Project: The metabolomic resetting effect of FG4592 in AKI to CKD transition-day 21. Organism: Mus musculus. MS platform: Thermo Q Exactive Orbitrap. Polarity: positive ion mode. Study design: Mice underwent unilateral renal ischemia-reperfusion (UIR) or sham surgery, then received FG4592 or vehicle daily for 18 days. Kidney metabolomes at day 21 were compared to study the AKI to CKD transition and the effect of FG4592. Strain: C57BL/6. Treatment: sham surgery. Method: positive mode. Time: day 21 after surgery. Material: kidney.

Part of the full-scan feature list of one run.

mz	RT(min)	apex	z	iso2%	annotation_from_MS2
204.1	2.07	4.3e7	1	7	C9H18NO4+
130.0	2.07	4.2e7	1	-
158.1	2.07	3.7e7	1	-
273.1	2.07	3.5e7	-	-
113.0	2.07	3.4e7	1	4
239.1	2.07	2.8e7	1	2
176.1	2.07	2.6e7	1	3
104.1	2.07	2.0e7	1	-
151.1	2.07	1.8e7	-	-
138.0	2.07	1.6e7	1	4
196.1	2.07	1.6e7	1	2
250.1	2.07	1.5e7	1	-	C10H20NO6+
286.1	2.07	1.4e7	1	4
146.0	2.07	1.4e7	-	-
148.0	2.07	9.3e6	-	-
280.1	2.07	7.4e6	1	-
136.1	2.07	6.2e6	1	8	C8H10NO+
124.1	2.07	6.0e6	1	16
213.1	2.07	5.1e6	1	7
228.1	2.07	5.1e6	-	-	C11H18NO4+
165.1	2.07	4.5e6	-	-
214.1	2.07	4.5e6	1	-
248.1	2.07	4.1e6	1	-	CAR 4:0;O, C11H21NO5 [M+H]+
137.0	2.09	5.5e8	1	1
136.1	2.09	4.2e7	1	1	C8H10NO+
113.0	2.09	2.5e7	1	6
318.1	2.09	2.5e7	1	-
158.1	2.09	1.3e7	1	-
151.1	2.09	8.7e6	-	-
137.0	2.11	9.4e7	1	6
165.1	2.11	6.0e7	1	-
183.1	2.11	2.7e7	1	4
123.0	2.11	1.9e7	-	-
147.0	2.11	1.3e7	-	-
119.0	2.11	9.5e6	-	-
166.1	2.11	6.4e6	1	5
248.1	2.11	4.3e6	1	-	CAR 4:0;O, C11H21NO5 [M+H]+
182.1	2.13	2.0e8	1	-
123.1	2.13	1.0e8	-	-
165.1	2.13	4.5e7	1	-
183.1	2.13	1.9e7	1	-
147.0	2.13	8.7e6	-	-	C9H7O2+
113.0	2.16	5.7e6	1	-
268.1	2.18	3.8e7	1	1
149.0	2.18	2.4e7	-	-
279.2	2.18	2.3e7	1	-
130.0	2.18	7.2e6	1	-
100.1	2.21	3.5e7	1	6
268.1	2.23	2.9e7	1	-
149.0	2.23	2.2e7	-	-
130.1	2.23	7.1e6	-	-
118.1	2.25	1.3e7	-	-
100.1	2.28	3.4e7	-	-
149.0	2.30	2.3e7	-	-
279.2	2.35	2.3e7	-	-
149.0	2.35	2.3e7	-	-
118.1	2.35	1.3e7	-	-
130.0	2.35	6.8e6	1	-
100.1	2.37	3.5e7	1	5
149.0	2.40	2.5e7	-	-
194.1	2.42	4.1e6	1	-
149.0	2.45	2.3e7	-	-
150.1	2.45	7.5e6	1	7	Methionine, C5H11NO2S [M+H]+
279.2	2.47	2.4e7	1	-
132.1	2.47	1.6e7	1	2
216.1	2.47	5.8e6	1	3	C10H18NO4+
133.0	2.47	4.0e6	1	7
150.1	2.50	1.6e7	1	6	Methionine, C5H11NO2S [M+H]+
130.1	2.50	6.8e6	-	-
133.0	2.50	5.1e6	1	6
132.1	2.52	6.0e7	1	1
100.1	2.52	3.5e7	1	6
132.1	2.55	9.1e7	1	1
279.2	2.55	2.5e7	-	-
86.1	2.55	1.7e7	1	2
150.1	2.55	4.4e6	-	-
132.1	2.57	1.1e8	1	-
123.1	2.59	2.4e7	-	-
132.1	2.62	1.2e8	1	-	C6H14NO2+
137.0	2.62	2.4e7	-	-
132.1	2.64	1.0e8	1	1
280.2	2.64	4.7e6	-	-
137.0	2.67	4.6e7	-	-
86.1	2.67	1.9e7	1	-
214.1	2.67	4.1e6	1	-
137.0	2.69	6.6e7	1	-
100.1	2.69	3.6e7	1	-
137.0	2.71	1.1e8	1	1
149.0	2.71	2.4e7	-	-
123.1	2.71	1.0e7	-	-	C6H7N2O+
137.0	2.74	1.6e8	1	-
130.1	2.74	7.4e6	1	7
138.0	2.76	8.4e6	1	4
137.0	2.79	1.0e8	1	1
130.0	2.79	1.0e7	1	5
100.1	2.81	3.5e7	-	-
149.0	2.81	2.2e7	-	-
279.2	2.84	2.3e7	-	-
149.0	2.86	2.3e7	-	-	C8H5O3+
137.0	2.89	5.4e7	1	-
100.1	2.89	3.3e7	-	-
130.0	2.89	2.2e7	1	-
130.0	2.91	3.0e7	1	-
123.1	2.91	5.2e6	-	-
130.1	2.94	3.5e7	1	2
269.1	2.94	1.1e7	1	2
132.1	2.96	1.1e7	-	-
279.2	2.99	2.5e7	1	-
149.0	2.99	2.5e7	1	2	C8H5O3+
130.0	2.99	1.3e7	1	5
137.0	3.01	4.0e7	1	1	C5H5N4O+
86.1	3.04	1.3e7	1	3
132.1	3.06	1.4e8	1	-
137.0	3.06	5.2e7	1	1	C5H5N4O+
86.1	3.08	2.5e7	-	-
123.1	3.08	4.2e6	-	-
132.1	3.11	2.1e8	1	-
100.1	3.16	3.7e7	-	-
123.1	3.16	4.1e6	-	-
132.1	3.18	1.4e8	1	1
153.0	3.18	2.6e7	1	-
86.1	3.20	2.7e7	1	-
132.1	3.23	1.2e8	-	-
100.1	3.25	3.4e7	1	6
137.1	3.25	5.9e6	-	-
149.0	3.28	2.4e7	-	-
130.0	3.28	6.9e6	-	-
324.2	3.30	4.9e6	-	-	C18H30NO4+
100.1	3.33	3.5e7	1	5
279.2	3.33	2.7e7	-	-
149.0	3.33	2.5e7	-	-
118.1	3.33	8.4e6	-	-
130.1	3.38	5.7e6	1	-
149.0	3.45	2.4e7	-	-
113.0	3.45	5.5e6	1	5	C4H5N2O2+
182.1	3.45	4.5e6	-	-
182.1	3.50	5.4e6	-	-	Tyrosine, C9H11NO3 [M+H]+
132.1	3.52	2.0e7	1	-	C6H14NO2+
182.1	3.52	8.1e6	-	-	Tyrosine, C9H11NO3 [M+H]+
132.1	3.57	3.2e7	1	-
100.1	3.59	3.3e7	1	5
279.2	3.59	2.6e7	-	-
136.1	3.59	7.4e6	1	6
183.1	3.62	4.7e6	1	3
132.1	3.64	5.0e7	1	1
182.1	3.64	4.4e7	1	1
136.1	3.64	1.2e7	1	-
165.1	3.64	1.0e7	1	-
118.1	3.64	7.5e6	1	-
132.1	3.67	5.9e7	1	1
182.1	3.67	3.0e7	1	1
132.1	3.69	6.4e7	1	-
100.1	3.69	3.4e7	-	-
279.2	3.72	2.6e7	-	-
149.0	3.72	2.4e7	-	-
130.0	3.77	5.6e6	-	-
118.1	3.79	6.8e6	-	-
118.1	3.84	6.8e6	-	-
132.1	3.86	3.7e7	1	-	C6H14NO2+
130.0	3.89	6.0e6	1	8
217.2	3.89	4.6e6	1	-	C10H21N2O3+
132.1	3.91	5.0e7	1	-	C6H14NO2+
132.1	3.94	6.4e7	1	-	C6H14NO2+
280.2	3.94	4.8e6	-	-
100.1	3.96	3.3e7	1	-
86.1	3.96	1.1e7	1	-
132.1	3.98	9.1e7	1	-
149.0	3.98	2.5e7	1	2
137.0	3.98	4.1e6	1	-
132.1	4.01	1.2e8	1	-
279.2	4.01	2.7e7	-	-
217.2	4.01	2.2e7	-	-
132.1	4.03	1.3e8	1	-
100.1	4.06	2.6e7	1	-
86.1	4.06	1.7e7	1	2
149.0	4.08	2.5e7	-	-
217.2	4.11	3.3e7	1	1
100.1	4.11	3.3e7	1	-
130.0	4.11	6.1e6	1	14
100.1	4.13	3.3e7	1	-
149.0	4.13	2.4e7	-	-
217.2	4.16	3.4e7	-	-	C10H21N2O3+
100.1	4.18	3.2e7	1	-
100.1	4.28	3.3e7	1	4
279.2	4.28	2.6e7	-	-
100.1	4.33	3.6e7	1	3
279.2	4.33	2.6e7	-	-
132.1	4.33	7.3e6	1	2
130.1	4.38	5.5e6	-	-
130.0	4.43	5.9e6	1	-
149.0	4.45	2.5e7	-	-
137.0	4.45	4.1e6	-	-
118.1	4.48	6.9e6	1	5
130.1	4.50	5.8e6	1	-
100.1	4.61	3.5e7	-	-
149.0	4.61	2.4e7	1	2
130.1	4.61	5.7e6	1	-
279.2	4.63	2.7e7	1	-
118.1	4.63	7.1e6	-	-
324.2	4.63	6.3e6	1	-	C18H30NO4+
